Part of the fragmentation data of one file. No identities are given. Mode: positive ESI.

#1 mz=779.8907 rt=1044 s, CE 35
- major: 693.8657 / 714.3426 / 714.8442
- moderate: 375.2236 / 694.3672 / 705.3369 / 708.3308 / 715.3464 / 723.3474 / 770.8850

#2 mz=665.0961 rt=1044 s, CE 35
- major: 424.2004 / 501.2377 / 501.7388
- moderate: 424.7018 / 502.2402 / 604.3309 / 604.6645
- minor: 439.1934 / 538.2621 / 552.9707

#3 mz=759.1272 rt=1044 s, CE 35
- major: 747.8722 / 748.1200 / 748.3693 / 748.6190 / 748.8691
- moderate: 743.6177 / 743.8674 / 744.1174 / 749.1195
- minor: 744.3672

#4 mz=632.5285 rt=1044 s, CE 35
- major: 589.5086 / 589.7089 / 589.9091 / 590.1094
- moderate: 445.7208 / 586.1065 / 586.3071 / 590.3099 / 609.5225 / 609.7226

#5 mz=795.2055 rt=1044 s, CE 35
- major: 263.1391 / 577.2748 / 577.7761
- moderate: 527.7406 / 528.2423 / 578.2776 / 634.2987 / 705.3350 / 785.7525 / 786.0864

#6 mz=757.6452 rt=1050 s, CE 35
- major: 577.2740 / 577.7755 / 706.4106
- moderate: 263.1376 / 527.7396 / 528.2412 / 578.2767 / 706.9128 / 707.4138 / 721.1289

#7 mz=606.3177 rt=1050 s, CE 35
- major: 539.5878 / 539.9217 / 540.2557
- moderate: 488.2293 / 488.5636 / 540.5899
- minor: 488.8981 / 540.9241 / 577.2745 / 577.7763

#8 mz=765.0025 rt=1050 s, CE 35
- major: 352.1979 / 522.7647 / 523.2662 / 741.7955 / 741.9955 / 742.1951 / 747.3935 / 747.5940 / 750.9954 / 751.1957

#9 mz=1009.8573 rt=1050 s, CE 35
- major: 822.7734 / 913.1488 / 913.4829 / 913.8169 / 922.4802 / 922.8143 / 923.1484 / 938.0150 / 938.5163 / 939.0175

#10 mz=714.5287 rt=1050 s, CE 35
- major: 577.2746 / 577.7762 / 679.0107
- moderate: 263.1387 / 527.7405 / 578.2774 / 678.8438 / 679.1771 / 679.3445 / 679.5112

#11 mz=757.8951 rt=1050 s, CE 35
- major: 263.1378 / 577.2740 / 577.7755 / 706.4106 / 706.9129
- moderate: 464.2130 / 527.7398 / 528.2410 / 578.2769 / 707.4136

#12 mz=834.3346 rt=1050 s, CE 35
- major: 802.6574 / 802.8246 / 802.9915 / 805.6593 / 807.4905 / 807.6575 / 807.8246 / 810.1597 / 810.3261 / 810.4932

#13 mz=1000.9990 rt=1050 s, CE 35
- major: 968.7874 / 968.9868 / 971.7907 / 971.9904 / 972.1910 / 972.3899 / 974.7927 / 974.9925 / 975.1921 / 975.3911

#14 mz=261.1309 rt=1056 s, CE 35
- major: 216.1017 / 237.9081
- moderate: 219.8977 / 233.1058 / 234.1123 / 242.1384 / 243.1006 / 243.1375 / 243.2104 / 255.9184

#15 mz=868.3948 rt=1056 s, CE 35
- major: 699.3789 / 769.6884 / 770.0222 / 770.3568 / 809.7122 / 818.7108 / 819.0452 / 819.3793
- moderate: 700.3816 / 721.3492

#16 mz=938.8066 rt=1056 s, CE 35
- major: 784.3165 / 846.4423 / 846.7765 / 883.4526 / 889.1231 / 889.4567 / 889.7911 / 890.1245 / 895.4611 / 895.7945

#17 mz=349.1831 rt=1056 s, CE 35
- major: 325.8710 / 349.1830
- moderate: 291.1194 / 302.1257 / 305.1565 / 331.1526
- minor: 175.0333 / 302.9149 / 320.9257 / 326.8783

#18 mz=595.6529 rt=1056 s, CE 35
- major: 233.1646 / 261.1595 / 502.9313 / 503.2654
- moderate: 234.1681 / 262.1630 / 503.5998 / 561.2855 / 561.6197 / 583.9766

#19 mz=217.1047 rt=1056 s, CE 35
- major: 176.9719 / 198.1124 / 200.1280
- moderate: 126.0914 / 170.1176 / 190.0032 / 194.9825 / 199.9878 / 200.0917 / 208.0140

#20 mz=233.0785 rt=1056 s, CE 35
- major: 210.9504 / 215.0892
- moderate: 191.9408 / 192.9399 / 204.0078 / 207.0538 / 209.9513 / 214.1071 / 214.9175 / 228.9611

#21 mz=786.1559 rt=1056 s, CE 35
- major: 577.2741 / 577.7755 / 763.4330 / 763.9343
- moderate: 263.1377 / 464.2129 / 527.7398 / 528.2411 / 578.2771 / 764.4350

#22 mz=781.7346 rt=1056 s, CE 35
- major: 577.2745 / 577.7760 / 727.4459 / 728.4487
- moderate: 263.1387 / 464.2135 / 527.7405 / 578.2776 / 731.8412 / 732.3427

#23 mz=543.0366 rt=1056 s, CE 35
- major: 464.2138 / 488.2297 / 488.5640 / 488.8981
- moderate: 263.1389 / 354.2315 / 440.2979 / 525.3871 / 533.5842 / 533.9185

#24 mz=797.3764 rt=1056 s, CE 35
- major: 687.3312 / 719.9956 / 720.3296 / 720.6639 / 751.6862 / 752.0211 / 752.3550 / 757.6908 / 758.0243 / 758.3587

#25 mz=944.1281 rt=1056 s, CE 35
- major: 851.7645 / 888.7751 / 894.4450 / 894.7786 / 895.1126 / 895.4479 / 900.4482 / 900.7823 / 901.1159 / 901.4498

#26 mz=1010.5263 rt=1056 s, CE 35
- major: 822.7723 / 913.1475 / 913.4816 / 913.8158 / 922.4791 / 922.8130 / 923.1472 / 938.0142 / 938.5154 / 939.0167

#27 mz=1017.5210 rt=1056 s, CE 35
- major: 864.3747 / 865.3776 / 938.0140 / 938.5152 / 939.0171
- moderate: 929.8058 / 930.1401 / 930.4752 / 930.8087 / 939.5162

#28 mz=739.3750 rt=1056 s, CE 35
- major: 688.8548 / 697.8594 / 698.1105 / 702.1123 / 702.3624 / 702.6129 / 702.8637 / 721.6150 / 726.1164 / 726.3683

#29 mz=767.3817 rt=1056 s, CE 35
- major: 440.6727 / 441.1742 / 537.7075 / 546.7132 / 587.2423 / 596.2473 / 596.7487 / 706.4111 / 706.9125 / 742.3784

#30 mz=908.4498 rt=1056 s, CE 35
- major: 441.2091 / 523.2511 / 785.3831 / 816.9050 / 817.4022 / 825.9096 / 826.4101 / 826.9086
- moderate: 622.3197 / 817.9023
